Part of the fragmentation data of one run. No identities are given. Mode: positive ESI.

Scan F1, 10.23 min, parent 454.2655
86.0976,0.19 93.0464,0.06 110.0705,0.51 156.0782,0.96 158.1154,0.11 243.0912,0.09 251.1526,0.12 269.1583,0.19 436.2535,0.04 454.2709,1.00

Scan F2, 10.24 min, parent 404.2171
70.0670,0.37 91.0572,0.16 119.0525,0.09 136.0745,0.55 144.0997,0.73 199.0505,0.08 233.1299,1.00 241.1488,0.71 261.1258,0.28

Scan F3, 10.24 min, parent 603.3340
72.0809,0.05 86.0674,0.11 114.0598,0.03 143.1169,0.04 155.0869,0.23 171.1037,0.12 185.0966,0.12 258.1389,0.30 268.1290,1.00 286.1178,0.05 286.1345,0.05 286.1513,0.16 314.2049,0.11 357.1755,0.23 371.2351,0.18 381.1975,0.54 381.2250,0.36 399.2121,0.40 399.2325,0.28 498.2914,0.07 585.2745,0.22

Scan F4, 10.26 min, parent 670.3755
159.0797,0.05 169.1331,0.31 189.1186,0.06 197.1302,0.32 199.1375,0.06 268.2085,0.03 286.1404,0.03 296.2025,0.16 355.1990,0.08 383.1852,0.14 385.2427,1.00 454.2631,0.02 482.2500,0.18 482.2639,0.20 550.5416,0.05 553.3250,0.02 553.3492,0.07 581.3356,0.89 581.3594,0.05 652.3740,0.03 670.3698,0.69

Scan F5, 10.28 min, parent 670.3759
70.0674,0.16 169.1326,0.39 183.0679,0.08 187.0698,0.05 189.1275,0.10 197.1247,0.05 197.1353,0.27 199.1449,0.08 241.1263,0.03 286.1320,0.06 286.1534,0.06 296.1925,0.12 296.2097,0.02 340.2014,0.07 383.1893,0.05 385.2440,1.00 454.2435,0.18 464.2553,0.16 482.2475,0.35 482.2764,0.05 553.3466,0.06 581.2812,0.06 581.3189,0.49 581.3611,0.09 670.3850,0.40

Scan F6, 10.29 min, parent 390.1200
75.0420,0.06 136.0779,0.37 159.0461,0.27 211.0974,0.31 224.0619,0.21 246.1302,0.28 252.1115,0.34 252.1282,0.45 256.1079,0.23 266.9893,0.35 267.0035,0.46 268.9947,0.35 269.0066,0.23 300.1174,0.24 357.0627,1.00 372.1022,0.82

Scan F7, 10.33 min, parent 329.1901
72.0852,0.03 73.0859,0.08 80.9774,0.14 98.9838,1.00 172.8602,0.12 174.9996,0.08

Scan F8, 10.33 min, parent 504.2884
70.0709,0.02 214.1041,0.16 230.1379,0.18 232.1172,0.11 420.2385,0.40 420.2582,0.25 468.2354,0.05 468.2689,1.00 504.2864,0.25

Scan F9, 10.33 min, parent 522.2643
69.0703,0.02 232.0849,0.12 279.1323,0.24 279.1440,0.16 295.1335,0.09 307.1237,0.21 309.1397,0.19 337.1458,0.24 370.2038,0.20 373.1545,0.05 438.2051,1.00 446.1915,0.11 486.2130,0.12 486.2425,0.35

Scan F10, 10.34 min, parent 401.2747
84.0483,0.27 86.0980,0.24 130.0432,0.14 147.0760,0.02 158.0829,1.00 171.1517,0.03 175.1053,0.68 199.1683,0.17 199.1843,0.17 227.1812,0.03 242.1416,0.03 281.1550,0.03 383.1507,0.16

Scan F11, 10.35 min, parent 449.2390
72.0803,0.04 86.0956,0.04 120.0446,0.05 136.0762,0.38 157.0993,0.26 176.1046,0.25 189.1098,0.19 197.1337,0.13 241.1555,0.51 254.1343,0.07 272.1544,0.31 284.1648,0.32 335.2103,0.60 403.1965,0.19 413.2136,1.00 431.1646,0.39 449.2390,0.10

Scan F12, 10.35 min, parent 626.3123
110.0686,0.33 110.0757,0.22 167.0957,0.21 213.1034,0.08 221.1299,0.24 249.0997,0.08 261.1212,0.17 267.1216,0.86 279.1314,0.93 297.1517,0.36 324.1373,1.00 326.1730,0.29 326.1883,0.10 326.2043,0.29 380.2215,0.62 392.2260,0.42 410.2206,0.11 410.2364,0.32 420.1972,0.49 438.1805,0.33 438.2062,0.50 495.2177,0.65 608.2739,0.26 608.3365,0.52

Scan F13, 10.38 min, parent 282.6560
55.0593,0.44 70.0645,1.00 72.0780,0.40 72.0868,0.45 72.9395,0.05 84.9607,0.12 91.0528,0.75 136.0816,0.29 165.0542,0.32 187.1112,0.43 192.9974,0.09 246.8162,0.40 249.0873,0.20 250.9830,0.30

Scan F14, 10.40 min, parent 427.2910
71.0762,0.10 129.0658,0.28 197.1328,0.52 218.1359,0.37 229.1498,0.93 265.1445,0.60 280.1266,0.21 409.1837,1.00

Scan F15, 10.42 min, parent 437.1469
139.9798,0.16 149.0234,0.04 155.9794,0.17 223.0576,0.38 241.1008,0.47 249.0720,0.11 255.0358,0.21 297.0424,0.23 297.0624,0.17 350.1101,0.47 368.1188,0.45 368.1378,0.13 378.1095,0.13 396.1212,1.00

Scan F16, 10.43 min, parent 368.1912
97.1049,0.05 125.0224,0.06 129.0681,0.09 130.0669,0.34 156.0766,0.09 170.0596,0.16 171.0980,0.20 182.0563,0.03 188.0295,0.07 242.0955,0.12 254.0847,1.00 255.1398,0.24

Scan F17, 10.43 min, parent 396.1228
120.0833,0.30 149.0252,1.00 157.0890,0.17 221.9501,0.41 288.0965,0.46

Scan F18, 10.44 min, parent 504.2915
70.0662,0.04 164.1086,0.03 169.0746,0.04 194.1157,0.10 212.1280,0.15 229.1473,0.25 230.1238,0.11 230.1410,0.35 261.1695,0.14 278.1071,0.05 283.1629,0.16 291.1756,0.12 420.2549,1.00 450.2574,0.40 450.2759,0.14 468.2463,0.19 468.2782,0.93 486.2730,0.10 486.2921,0.27 504.2911,0.27

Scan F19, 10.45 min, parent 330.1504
72.0835,0.06 82.0663,0.04 85.0422,0.05 99.0914,0.04 115.0516,0.04 117.0592,0.05 127.0847,0.06 128.0512,0.05 130.0629,0.10 131.0792,0.03 139.0537,0.03 141.0665,0.05 142.0644,0.06 143.0723,0.52 144.0795,0.14 155.0730,0.04 156.0807,0.04 157.0940,0.04 158.0952,1.00 167.0729,0.14 168.0796,0.28 170.0621,0.08 170.0940,0.18 184.0743,0.09 185.0715,0.04 185.1037,0.08 187.1150,0.03 196.0758,0.10

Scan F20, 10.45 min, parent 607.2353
189.0462,0.04 224.0600,0.04 235.1081,0.04 442.7510,0.04 445.1741,0.06 445.1959,0.02 523.1863,0.12 607.2435,1.00

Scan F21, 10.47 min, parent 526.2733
70.0649,0.03 150.0907,0.09 198.1167,0.05 216.1310,0.46 249.1552,0.17 526.2776,1.00

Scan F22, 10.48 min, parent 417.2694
69.0661,0.09 70.0637,0.05 72.0837,0.42 76.0423,0.10 144.0876,0.07 158.0544,0.07 159.1143,1.00 172.8592,0.14 187.1102,0.67 213.1136,0.24 231.1570,0.08 231.1752,0.17 286.1797,0.09 371.1017,0.32

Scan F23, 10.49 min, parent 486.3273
70.0743,0.11 86.0975,0.48 227.1716,0.98 371.2255,1.00 486.3297,0.86

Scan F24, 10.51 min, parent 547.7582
84.0448,0.21 86.0987,0.28 130.0480,0.11 195.0755,0.28 212.0911,0.29 212.1064,0.05 240.0881,0.18 240.1010,0.46 352.1681,0.12 353.1818,1.00 368.1443,0.19 375.1705,0.13 414.1588,0.07 444.1830,0.70 460.2610,0.14 501.1731,0.52

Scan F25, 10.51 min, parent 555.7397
84.0441,0.06 167.0143,0.06 224.0369,0.02 250.0483,0.03 260.0253,0.03 263.0397,0.03 331.1535,0.14 352.1217,0.03 374.6731,0.04 379.6573,0.03 397.6786,0.05 407.1877,0.04 437.6981,0.12 446.7088,0.13 450.1912,0.04 460.7031,0.06 468.7145,0.10 473.7130,0.07 476.2259,0.05 491.7048,0.19 522.7324,0.05 524.1983,0.05 524.2225,0.04 533.2244,0.19 546.7089,0.04 546.7319,0.04 547.2321,0.02 555.7392,1.00

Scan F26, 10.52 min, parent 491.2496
55.0578,0.09 70.0648,0.15 72.0834,1.00 119.0519,0.12 123.0404,0.18 136.0750,0.66 138.0909,0.09 147.0411,0.20 155.1102,0.06 165.0563,0.51 182.0791,0.92 183.1133,0.75 201.1259,0.04 204.9635,0.05 211.1081,0.05 263.1369,0.46 281.1415,0.46 281.1501,0.37 281.1715,0.09 282.1790,0.24 282.1935,0.06 310.1688,0.27 310.1871,0.32

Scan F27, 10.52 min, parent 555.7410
101.0722,0.04 195.0783,0.03 255.0732,0.03 267.1252,0.04 308.1479,0.05 331.1549,0.04 331.1671,0.03 339.1707,0.05 345.1349,0.05 345.1558,0.09 366.1594,0.04 374.6696,0.05 388.6746,0.10 415.1617,0.04 417.1813,0.05 425.1957,0.10 426.1810,0.04 468.7070,0.05 468.7216,0.08 473.6969,0.04 491.7145,0.25 509.2078,0.03 533.2197,0.09 533.2484,0.10 546.7253,0.12 547.2095,0.06 547.2348,0.09 555.7454,1.00

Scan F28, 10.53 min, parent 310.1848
72.0811,0.71 91.0498,0.09 92.0552,0.05 92.0633,0.05 108.0548,0.15 119.0500,0.10 124.0474,0.21 136.0703,0.17 136.0793,0.66 137.0784,0.72 149.0250,0.35 151.0777,0.47 194.0948,0.20 210.1100,0.48 211.1165,1.00 244.0942,0.15

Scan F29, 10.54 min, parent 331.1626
98.9829,0.63 141.0678,0.05 169.0734,0.06 195.0387,0.12 313.0269,0.68 331.1657,1.00

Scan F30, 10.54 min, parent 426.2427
70.0672,0.45 72.0834,0.05 126.0706,0.08 169.1331,0.04 170.1321,0.07 170.1414,0.07 183.1097,0.17 184.1111,0.22 215.1171,0.15 215.1388,1.00 216.1413,0.77

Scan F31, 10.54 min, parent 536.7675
84.0459,0.23 86.0989,0.41 125.0723,0.10 129.0576,0.10 130.0463,0.29 147.0724,0.50 170.0437,0.08 181.0587,0.20 189.0747,0.09 195.0663,0.22 199.0702,0.23 212.1056,0.48 216.1046,0.14 217.0728,0.19 234.1050,0.68 240.0925,0.25 240.1069,0.20 255.1079,0.17 270.1531,0.25 273.1082,0.11 273.1211,0.09 299.1495,0.15 299.1764,0.07 325.1817,0.12 353.1804,1.00 386.1671,0.38 422.1854,0.18 466.2640,0.14

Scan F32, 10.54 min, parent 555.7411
101.0725,0.15 240.0934,0.31 331.1522,1.00 446.6948,0.42 491.6953,0.22 491.7194,0.44 524.2315,0.11 538.2294,0.23 546.7048,0.93

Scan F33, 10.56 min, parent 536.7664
84.0480,0.03 86.0981,0.16 130.0472,0.07 130.0553,0.05 227.1790,0.04 234.1124,0.04 281.0555,0.29 282.0632,0.10 353.1911,1.00

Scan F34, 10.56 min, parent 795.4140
182.0763,0.09 194.1216,0.08 209.0968,0.05 230.1430,0.10 277.1955,0.09 279.1254,0.19 305.1700,0.08 307.2023,0.22 307.2175,0.07 317.2089,0.14 325.2166,0.18 335.1976,0.36 407.1976,0.14 417.2752,0.07 433.2412,0.27 445.2709,0.05 463.2453,0.37 463.2640,0.49 633.3476,0.06 633.3745,0.17 723.3566,0.08 723.3758,0.46 741.3499,0.17 741.3749,0.49 741.3955,0.29 777.3584,0.06 777.3900,1.00 795.4024,0.27

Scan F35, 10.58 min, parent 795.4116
136.0734,0.07 178.1262,0.08 182.0867,0.05 212.1244,0.06 230.1371,0.09 277.2065,0.08 279.1334,0.51 305.1773,0.09 307.2101,0.30 317.1873,0.46 335.1992,0.21 350.1793,0.12 433.2488,0.46 463.2066,0.12 463.2434,0.53 463.2704,0.18 633.3616,0.13 711.3396,0.05 711.3585,0.24 711.4130,0.10 723.3823,0.21 739.0015,0.07 741.3411,0.14 741.3867,1.00 741.4304,0.05 777.3773,0.11 777.4162,0.53 795.4188,0.32

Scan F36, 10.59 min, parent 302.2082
86.0971,1.00 132.1012,0.19 143.1164,0.30 171.1118,0.15 189.1220,0.28

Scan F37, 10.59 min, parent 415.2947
70.0642,0.12 86.0945,0.82 116.0617,0.31 189.1172,0.39 189.1310,0.29 199.1793,1.00 398.2757,0.78

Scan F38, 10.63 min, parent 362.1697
70.0670,0.36 86.0949,0.02 103.0543,0.11 120.0824,0.37 158.0999,0.14 169.1343,0.05 199.8956,0.07 215.1403,1.00 217.1348,0.20 245.1378,0.22 265.1237,0.26

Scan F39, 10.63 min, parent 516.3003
70.0637,0.06 86.0936,0.31 116.0705,0.11 187.1422,0.45 284.1529,1.00 373.2568,0.25

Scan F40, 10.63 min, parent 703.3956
86.1008,0.20 214.0790,0.05 384.1971,0.42 483.2334,0.16 703.4054,1.00

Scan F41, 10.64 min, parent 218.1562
55.9376,0.06 56.9668,0.03 70.0657,0.03 84.0805,0.18 84.9581,0.04 86.0969,0.02 87.1035,0.06 128.1096,0.10 131.0082,0.05 164.1082,0.04 182.1179,0.11 200.1275,1.00

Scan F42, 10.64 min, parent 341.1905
70.0683,0.66 84.0455,0.31 86.0916,0.08 86.0997,0.46 91.0543,0.13 116.0687,0.81 117.0710,0.79 152.0621,1.00 165.0668,0.14 181.0649,0.23 197.1257,0.16 198.1276,0.08 198.1395,0.31 229.0428,0.34

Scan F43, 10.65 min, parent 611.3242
73.0481,0.03 221.0762,0.04 222.0909,0.01 266.9870,0.03 267.0112,0.02 281.0483,0.04 282.0440,0.03 327.9625,0.05 355.0723,0.08 356.0596,0.12 356.0798,0.11 611.3199,1.00

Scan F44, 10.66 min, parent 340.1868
70.0668,0.46 84.0420,0.11 84.0491,0.03 86.0983,0.27 116.0710,1.00 129.0676,0.07 197.1258,0.46 225.1183,0.04

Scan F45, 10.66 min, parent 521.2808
212.1280,0.05 281.0450,0.11 307.1343,0.46 336.1566,0.12 437.2500,0.73 449.2253,0.28 449.2493,0.35 467.2252,0.21 467.2540,0.14 503.2765,1.00 521.2845,0.49

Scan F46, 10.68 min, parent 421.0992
86.1035,0.03 120.0060,0.03 130.0698,0.26 144.0800,0.07 154.0657,0.28 156.0850,0.08 167.0569,0.12 168.0713,0.04 169.0764,1.00 171.0982,0.12 182.0515,0.08 225.0759,0.05 268.1137,0.10 300.0765,0.42 300.0916,0.31

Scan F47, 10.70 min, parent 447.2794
86.0972,0.82 130.0860,0.50 149.0163,0.10 157.0871,0.60 175.1031,0.85 203.1037,0.68 226.1537,0.24 245.1882,1.00 267.0898,0.39 298.1706,0.41 298.1867,0.69 346.2329,0.45

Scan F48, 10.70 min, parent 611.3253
73.0480,0.04 147.0708,0.03 201.1255,0.04 222.0930,0.03 266.9966,0.30 267.9882,0.06 281.0544,0.14 282.0608,0.06 355.0675,0.31 356.0479,0.05 356.0706,0.40 611.3343,1.00

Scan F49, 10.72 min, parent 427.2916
70.0682,0.06 72.0808,0.03 167.0609,0.13 206.0806,0.15 216.0688,0.04 218.0831,0.03 219.0917,0.15 229.1542,0.31 246.3094,0.04 247.0842,1.00 262.0579,0.03 265.0959,0.68

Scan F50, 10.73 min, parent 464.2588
86.0972,0.07 108.0468,0.05 138.0540,0.10 164.1146,0.06 166.0475,0.06 174.0725,0.05 182.0792,0.05 221.1281,0.94 231.1066,0.08 233.1293,0.21 245.1784,0.08 249.1254,0.51 251.1356,0.30 261.1155,0.06 261.1360,0.06 269.1465,0.30 279.1335,0.24 287.1578,0.06 380.2036,0.45 380.2181,1.00 392.2020,0.05 392.2121,0.07 392.2205,0.11 410.2177,0.34 410.2485,0.13 428.1778,0.10 446.0933,0.11 464.2629,0.92

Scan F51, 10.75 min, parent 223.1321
73.0476,0.07 75.0258,0.07 88.9541,0.03 89.0399,0.02 104.9844,0.02 115.0029,0.08 118.9973,0.17 132.9246,0.05 133.0115,0.11 145.0251,0.03 145.0312,0.04 146.9452,0.04 149.0260,0.03 160.9512,0.12 162.9340,0.04 162.9687,0.18 164.9148,0.03 164.9841,0.17 175.9809,0.10 176.9861,0.06 188.9892,0.03 189.0227,0.12 189.9892,0.04 191.0002,0.92 207.0326,1.00

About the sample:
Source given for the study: vinegar
MS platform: Agilent 5977B,  TripleTOF5600
Sample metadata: material: commercial vinegar
Project: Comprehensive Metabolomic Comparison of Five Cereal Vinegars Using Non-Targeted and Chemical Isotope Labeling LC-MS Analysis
